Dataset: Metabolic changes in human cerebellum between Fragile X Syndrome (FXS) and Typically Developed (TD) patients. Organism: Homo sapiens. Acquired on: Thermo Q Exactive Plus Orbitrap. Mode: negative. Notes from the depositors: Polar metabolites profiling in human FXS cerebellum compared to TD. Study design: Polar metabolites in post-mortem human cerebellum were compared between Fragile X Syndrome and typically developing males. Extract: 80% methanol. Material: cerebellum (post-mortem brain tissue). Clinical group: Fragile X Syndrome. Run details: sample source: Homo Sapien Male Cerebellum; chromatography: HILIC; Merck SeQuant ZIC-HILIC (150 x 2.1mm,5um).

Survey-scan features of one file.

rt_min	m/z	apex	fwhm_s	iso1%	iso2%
11.08	308.048	1.7e4	11	-	-
11.08	276.855	1.6e4	10	-	-
11.11	170.889	4.8e4	13	-	-
11.11	210.882	3.4e4	15	-	-
11.11	134.915	3.2e4	13	-	-
11.11	116.923	3.2e4	7	-	-
11.11	236.878	2.2e4	11	-	-
11.11	136.996	1.7e4	10	-	-
11.13	115.039	1.5e5	31	-	-
11.13	131.034	8.9e4	9	-	-
11.13	148.051	8.2e4	6	-	-
11.13	122.035	7.7e4	4	-	-
11.13	163.061	6.6e4	4	-	-
11.13	134.035	6.1e4	6	-	-
11.13	130.040	6.0e4	6	-	-
11.13	91.029	5.9e4	9	-	-
11.13	118.040	4.4e4	4	-	-
11.13	121.051	4.0e4	4	-	-
11.13	105.045	2.8e4	6	-	-
11.13	338.795	2.6e4	12	-	-
11.13	94.029	2.4e4	16	-	-
11.13	237.090	1.7e4	4	-	-
11.13	228.089	1.6e4	4	-	-
11.15	162.913	2.8e4	16	-	-
11.15	200.173	2.5e4	73	-	-
11.15	178.933	1.8e4	16	-	-
11.15	132.899	1.7e4	18	-	-
11.18	192.854	2.5e4	42	-	-
11.18	99.044	1.9e4	7	-	-
11.20	72.008	1.9e4	9	-	-
11.20	201.113	1.9e4	7	-	-
11.20	142.050	1.6e4	9	-	-
11.23	214.879	2.1e4	22	-	-
11.23	137.023	2.0e4	9	-	-
11.23	157.129	1.6e4	9	-	-
11.25	78.958	8.8e4	52	-	-
11.25	74.992	3.8e4	96	-	-
11.25	182.988	2.7e4	31	-	-
11.25	140.965	1.8e4	12	-	-
11.25	136.961	1.7e4	7	-	-
11.28	116.923	3.2e4	9	-	-
11.28	213.143	1.7e4	12	-	-
11.28	170.081	1.6e4	19	-	-
11.30	138.019	1.7e4	9	-	-
11.30	125.060	1.6e4	16	-	-
11.33	122.032	2.4e4	50	-	-
11.35	129.055	1.6e5	18	-	-
11.35	120.056	7.8e4	10	-	-
11.35	136.051	6.9e4	4	-	-
11.35	113.034	2.0e4	15	-	-
11.35	125.034	1.7e4	7	-	-
11.37	131.035	1.0e5	7	-	-
11.37	148.051	9.6e4	9	-	-
11.37	157.051	8.3e4	6	-	-
11.37	150.066	5.9e4	10	-	-
11.37	228.089	2.5e4	6	-	-
11.37	99.044	2.0e4	15	-	-
11.37	83.012	1.7e4	23	-	-
11.37	225.089	1.7e4	6	-	-
11.37	237.090	1.7e4	4	-	-
11.37	240.089	1.6e4	4	-	-
11.40	140.071	3.7e4	77	-	-
11.40	132.899	2.0e4	12	-	-
11.40	180.957	1.9e4	18	-	-
11.40	215.906	1.8e4	20	-	-
11.40	129.018	1.6e4	16	-	-
11.42	105.935	1.7e4	7	-	-
11.45	116.933	3.1e4	6	-	-
11.45	114.950	2.5e4	23	-	-
11.45	133.065	2.2e4	13	-	-
11.45	184.967	2.1e4	70	-	-
11.45	187.133	1.9e4	9	-	-
11.45	201.113	1.9e4	10	-	-
11.45	124.039	1.7e4	13	-	-
11.47	141.055	2.2e4	22	-	-
11.50	182.854	3.5e4	189	-	-
11.52	99.925	8.8e4	199	-	-
11.52	133.051	4.4e4	4	-	-
11.52	186.078	4.1e4	4	-	-
11.52	175.062	3.9e4	7	-	-
11.52	121.051	3.2e4	7	-	-
11.52	187.062	3.0e4	7	-	-
11.52	131.081	2.1e4	10	-	-
11.52	211.133	2.1e4	7	-	-
11.52	110.035	2.0e4	7	-	-
11.54	99.007	2.6e4	19	-	-
11.54	125.060	2.2e4	7	-	-
11.54	136.039	1.8e4	13	-	-
11.54	157.129	1.7e4	15	-	-
11.54	231.849	1.6e4	4	-	-
11.57	120.065	9.3e4	15	-	-
11.57	90.922	9.2e4	144	-	-
11.57	190.858	6.0e4	378	-	-
11.57	116.932	3.4e4	32	-	-
11.57	97.028	3.1e4	10	-	-
11.57	126.055	2.6e4	117	-	-
11.57	164.954	2.2e4	16	-	-
11.59	162.959	5.8e4	52	-	-
11.59	174.915	3.1e4	17	-	-
11.59	100.003	1.8e4	15	-	-
11.59	136.961	1.7e4	7	-	-
11.59	116.034	1.6e4	6	-	-
11.62	163.062	8.0e4	15	-	-
11.62	121.051	5.2e4	15	-	-
11.62	124.050	3.7e4	17	-	-
11.62	107.043	3.3e4	10	-	-
11.62	110.035	3.1e4	7	-	-
11.62	220.887	2.7e4	28	-	-
11.62	168.910	2.6e4	10	-	-
11.62	172.062	2.3e4	6	-	-
11.62	201.113	2.1e4	9	-	-
11.62	90.026	1.9e4	6	-	-
11.62	164.046	1.8e4	6	-	-
11.62	280.870	1.8e4	4	-	-
11.64	182.864	3.3e4	57	-	-
11.64	152.071	2.0e4	36	-	-
11.67	145.050	1.3e5	19	-	-
11.67	122.035	7.3e4	9	-	-
11.67	92.024	6.5e4	9	-	-
11.67	150.066	5.6e4	15	-	-
11.67	134.035	5.3e4	15	-	-
11.67	175.062	5.2e4	6	-	-
11.67	107.024	4.4e4	6	-	-
11.67	108.019	3.7e4	7	-	-
11.67	147.067	3.7e4	10	-	-
11.67	186.078	3.5e4	13	-	-
11.67	133.051	3.5e4	6	-	-
11.67	138.066	2.8e4	6	-	-
11.67	196.903	2.4e4	55	-	-
11.67	152.046	2.1e4	6	-	-
11.67	227.129	1.8e4	6	-	-
11.67	99.044	1.7e4	7	-	-
11.67	218.864	1.7e4	23	-	-
11.67	201.077	1.6e4	7	-	-
11.69	137.939	1.7e4	22	-	-
11.71	141.055	2.4e4	29	-	-
11.74	172.142	2.9e4	68	-	-
11.74	189.077	2.9e4	13	-	-
11.74	183.102	2.3e4	54	-	-
11.76	116.923	3.3e4	15	-	-
11.76	125.034	2.9e4	20	-	-
11.79	207.139	2.3e4	28	-	-
11.79	258.857	1.7e4	22	-	-
11.81	90.026	1.8e4	12	-	-
11.81	190.848	1.8e4	6	-	-
11.81	182.874	1.8e4	10	-	-
11.81	170.081	1.7e4	15	-	-
11.81	142.050	1.7e4	23	-	-
11.83	97.028	3.5e4	28	-	-
11.83	262.819	1.7e4	7	-	-
11.86	133.013	2.3e4	6	-	-
11.86	124.039	1.7e4	7	-	-
11.88	116.932	3.2e4	4	-	-
11.88	192.854	2.3e4	58	-	-
11.88	197.154	2.0e4	17	-	-
11.88	157.129	1.9e4	28	-	-
11.93	132.056	1.4e5	9	-	-
11.93	162.958	6.1e4	68	-	-
11.93	100.003	2.5e4	19	-	-
11.93	200.173	2.0e4	38	-	-
11.93	162.913	1.9e4	10	-	-
11.96	163.061	7.7e4	9	-	-
11.96	134.035	5.0e4	7	-	-
11.96	130.040	4.3e4	9	-	-
11.96	125.035	4.2e4	9	-	-
11.96	124.050	3.4e4	6	-	-
11.96	110.035	3.4e4	4	-	-
11.96	149.046	3.4e4	6	-	-
11.96	139.050	2.4e4	6	-	-
11.96	133.065	1.9e4	20	-	-
11.96	167.071	1.7e4	9	-	-
11.98	164.954	2.4e4	17	-	-
11.98	125.060	2.0e4	15	-	-
11.98	150.001	1.7e4	7	-	-
12.00	169.086	3.0e4	54	-	-
12.00	152.071	2.1e4	19	-	-
12.00	197.154	1.7e4	12	-	-
12.03	129.055	1.6e5	39	-	-
12.03	143.070	1.3e5	61	-	-
12.03	134.922	1.2e5	90	-	-
12.03	183.138	2.9e4	54	-	-
12.03	184.967	2.5e4	39	-	-
12.03	85.998	1.7e4	29	-	-
12.05	91.029	7.3e4	6	-	-
12.05	189.077	3.5e4	10	-	-
12.05	116.924	2.7e4	7	-	-
12.05	168.910	2.2e4	15	-	-
12.05	137.939	2.1e4	12	-	-
12.05	137.023	1.7e4	13	-	-
12.08	145.050	1.1e5	22	-	-
12.08	136.051	7.5e4	10	-	-
12.08	163.062	7.4e4	10	-	-
12.08	122.035	7.2e4	10	-	-
12.08	92.024	6.3e4	13	-	-
12.08	134.035	6.2e4	10	-	-
12.08	120.056	5.1e4	12	-	-
12.08	150.066	4.8e4	12	-	-
12.08	147.067	4.7e4	10	-	-
12.08	105.045	4.6e4	9	-	-
12.08	118.040	4.5e4	9	-	-
12.08	121.051	4.4e4	10	-	-
12.08	175.062	3.9e4	9	-	-
12.08	130.040	3.9e4	10	-	-
12.08	108.019	3.8e4	12	-	-
12.08	124.050	3.6e4	12	-	-
12.08	149.046	3.4e4	10	-	-
12.08	202.073	2.9e4	7	-	-
12.08	187.062	2.9e4	9	-	-
12.08	110.035	2.9e4	12	-	-
12.08	177.077	2.6e4	9	-	-
12.08	172.894	2.5e4	26	-	-
12.08	134.071	2.5e4	9	-	-
12.08	172.062	2.4e4	7	-	-
12.08	184.062	2.2e4	7	-	-
12.08	198.078	2.1e4	9	-	-
12.08	225.089	2.0e4	6	-	-
12.08	138.019	1.9e4	58	-	-
12.08	144.056	1.8e4	9	-	-
12.08	201.077	1.8e4	9	-	-
12.08	87.019	1.7e4	9	-	-
12.08	186.114	1.6e4	9	-	-
12.10	132.056	1.4e5	10	-	-
12.10	159.893	9.9e4	19	-	-
12.10	78.958	6.3e4	94	-	-
12.10	186.078	4.3e4	10	-	-
12.10	146.071	2.1e4	9	-	-
12.10	228.089	2.0e4	6	-	-
12.12	119.024	2.0e4	10	-	-
12.12	129.018	1.8e4	20	-	-
12.12	124.039	1.6e4	16	-	-
12.15	133.051	4.3e4	9	-	-
12.15	100.003	2.5e4	41	-	-
12.15	147.027	2.4e4	71	-	-
12.15	180.957	2.2e4	12	-	-
12.15	99.044	2.0e4	45	-	-
12.17	125.034	3.6e4	10	-	-
12.17	116.932	3.4e4	134	-	-
12.17	107.049	2.5e4	32	-	-
12.17	127.039	2.4e4	19	-	-
12.17	74.989	2.3e4	12	-	-
12.17	116.034	1.9e4	19	-	-
12.17	218.864	1.6e4	22	-	-
12.20	111.044	2.7e4	143	-	-
12.20	144.066	2.2e4	22	-	-
12.22	131.034	3.5e4	7	-	-
12.22	201.113	2.3e4	22	-	-
12.22	137.939	1.7e4	7	-	-
12.22	211.133	1.7e4	7	-	-
12.22	150.001	1.7e4	16	-	-
12.22	186.157	1.6e4	13	-	-
12.22	83.012	1.6e4	9	-	-
12.25	184.134	1.8e4	10	-	-
12.27	157.051	7.4e4	6	-	-
12.27	133.051	5.4e4	6	-	-
12.27	130.040	5.0e4	4	-	-
12.27	136.918	4.7e4	118	-	-
12.27	175.062	4.7e4	4	-	-
12.27	186.078	4.1e4	6	-	-
12.27	162.066	3.4e4	6	-	-
12.27	120.971	2.4e4	55	-	-
12.27	166.061	2.2e4	4	-	-
12.27	243.100	1.9e4	4	-	-
12.27	142.050	1.7e4	9	-	-
12.29	116.923	3.2e4	13	-	-
12.32	182.874	1.8e4	52	-	-
12.32	196.894	1.7e4	7	-	-
12.34	207.139	1.9e4	15	-	-
12.34	196.903	1.8e4	6	-	-
12.37	141.055	2.5e4	23	-	-
12.39	131.035	1.5e5	7	-	-
12.39	163.062	1.4e5	6	-	-
12.39	122.035	1.4e5	6	-	-
12.39	136.051	1.4e5	6	-	-
12.39	91.029	1.4e5	4	-	-
12.39	171.066	1.2e5	7	-	-
12.39	150.066	9.4e4	6	-	-
12.39	92.024	8.9e4	7	-	-
12.39	107.024	8.5e4	4	-	-
12.39	177.077	6.1e4	6	-	-
12.39	124.050	5.9e4	7	-	-
12.39	108.019	4.9e4	7	-	-
12.39	225.089	4.4e4	4	-	-
12.39	125.035	3.8e4	6	-	-
12.39	146.035	3.1e4	6	-	-
12.39	255.100	2.3e4	3	-	-
12.39	226.073	2.3e4	6	-	-
12.39	228.089	2.2e4	7	-	-
12.39	133.065	2.1e4	10	-	-
12.39	230.104	2.1e4	6	-	-
12.39	242.105	2.1e4	4	-	-
12.39	151.050	1.9e4	13	-	-
12.39	241.084	1.8e4	4	-	-
12.39	243.100	1.8e4	6	-	-
12.42	120.065	1.2e5	112	-	-
12.42	134.035	1.2e5	6	-	-
12.42	157.051	1.1e5	6	-	-
12.42	130.040	9.9e4	4	-	-
12.42	120.056	9.1e4	7	-	-
12.42	175.062	8.6e4	6	-	-
12.42	159.066	8.5e4	7	-	-
12.42	162.066	7.6e4	6	-	-
12.42	147.067	7.3e4	6	-	-
12.42	189.077	7.2e4	6	-	-
12.42	105.045	6.3e4	6	-	-
12.42	187.062	5.4e4	6	-	-
12.42	144.056	3.4e4	6	-	-
12.42	220.887	2.5e4	22	-	-
12.42	74.990	2.4e4	15	-	-
12.42	123.019	2.1e4	7	-	-
12.44	248.973	1.9e4	6	-	-
12.44	138.019	1.6e4	6	-	-
12.46	115.050	3.1e4	17	-	-
12.46	174.915	2.4e4	26	-	-
12.46	220.101	2.2e4	3	-	-
12.46	164.954	1.9e4	26	-	-
12.46	137.939	1.8e4	17	-	-
12.49	129.055	1.5e5	41	-	-
12.49	263.019	1.7e4	13	-	-
12.49	230.151	4.5e4	15	-	-
12.51	200.173	2.2e4	25	-	-
12.51	127.039	2.1e4	23	-	-
12.51	186.114	1.6e4	16	-	-
12.54	91.029	9.6e4	10	-	-
12.54	148.051	9.5e4	10	-	-
12.54	134.035	9.5e4	4	-	-
12.54	163.062	9.0e4	7	-	-
12.54	82.028	6.4e4	9	-	-
12.54	130.040	6.2e4	6	-	-
12.54	108.019	5.8e4	7	-	-
12.54	124.051	5.6e4	6	-	-
12.54	110.035	4.6e4	9	-	-
12.54	133.051	4.5e4	7	-	-
12.54	111.055	4.1e4	6	-	-
12.54	87.019	2.0e4	17	-	-
12.54	168.910	2.0e4	26	-	-
12.54	185.090	1.9e4	10	-	-
12.54	136.039	1.9e4	33	-	-
12.54	127.014	1.7e4	13	-	-
12.54	124.039	1.6e4	6	-	-
12.56	145.097	1.4e5	19	-	-
12.56	201.906	4.1e4	129	-	-
12.56	99.007	2.8e4	81	-	-
12.56	219.028	1.7e4	7	-	-
12.61	143.070	1.4e5	52	-	-
12.61	144.066	2.0e4	13	-	-
12.63	95.984	3.4e4	300	-	-
12.63	156.066	1.9e4	16	-	-
12.63	162.913	1.6e4	10	-	-
12.68	83.012	2.1e4	15	-	-
12.68	164.954	2.1e4	19	-	-
12.68	138.019	2.0e4	15	-	-
12.68	159.129	1.6e4	7	-	-
12.71	147.027	2.2e4	22	-	-
12.73	180.957	2.3e4	29	-	-
12.73	192.854	2.2e4	19	-	-
12.73	151.039	2.1e4	13	-	-
12.73	143.034	1.9e4	20	-	-
12.75	136.050	7.4e4	4	-	-
12.75	105.045	6.2e4	12	-	-
12.75	144.056	3.8e4	7	-	-
12.75	116.923	3.0e4	15	-	-
12.75	226.073	2.0e4	3	-	-
12.75	230.105	1.7e4	12	-	-
12.76	228.089	2.6e4	12	-	-
12.78	132.056	1.6e5	6	-	-
12.78	110.999	2.4e4	12	-	-
12.78	116.034	2.0e4	22	-	-
12.78	159.527	1.8e4	9	-	-
12.78	151.075	1.7e4	9	-	-
12.80	111.044	2.4e4	35	-	-
12.80	137.939	1.9e4	12	-	-
12.81	342.044	4.3e4	10	13	-
12.83	136.051	1.0e5	6	-	-
12.83	131.035	9.8e4	10	-	-
12.83	91.029	9.7e4	9	-	-
12.83	171.066	9.1e4	15	-	-
12.83	157.051	7.8e4	13	-	-
12.83	130.040	7.4e4	13	-	-
12.83	302.052	6.8e4	10	14	-
12.83	186.078	6.6e4	10	-	-
12.83	162.066	5.9e4	13	-	-
12.83	125.035	3.6e4	10	-	-
12.83	116.024	3.4e4	9	-	-
12.83	113.034	3.0e4	13	-	-
12.83	214.072	2.5e4	13	-	-
12.83	139.050	2.4e4	7	-	-
12.83	364.027	2.3e4	7	-	-
12.83	183.066	1.8e4	7	-	-
12.85	149.046	4.9e4	10	-	-
12.85	123.019	2.9e4	10	-	-
12.85	166.061	2.9e4	12	-	-
12.85	95.979	2.4e4	42	-	-
12.85	183.138	2.4e4	32	-	-
12.85	217.854	1.9e4	23	-	-
12.88	126.055	2.7e4	46	-	-
12.88	94.029	2.6e4	25	-	-
12.88	197.154	1.8e4	22	-	-
12.90	131.035	8.7e4	4	-	-
12.90	97.028	3.7e4	20	-	-
12.90	170.996	2.5e4	78	-	-
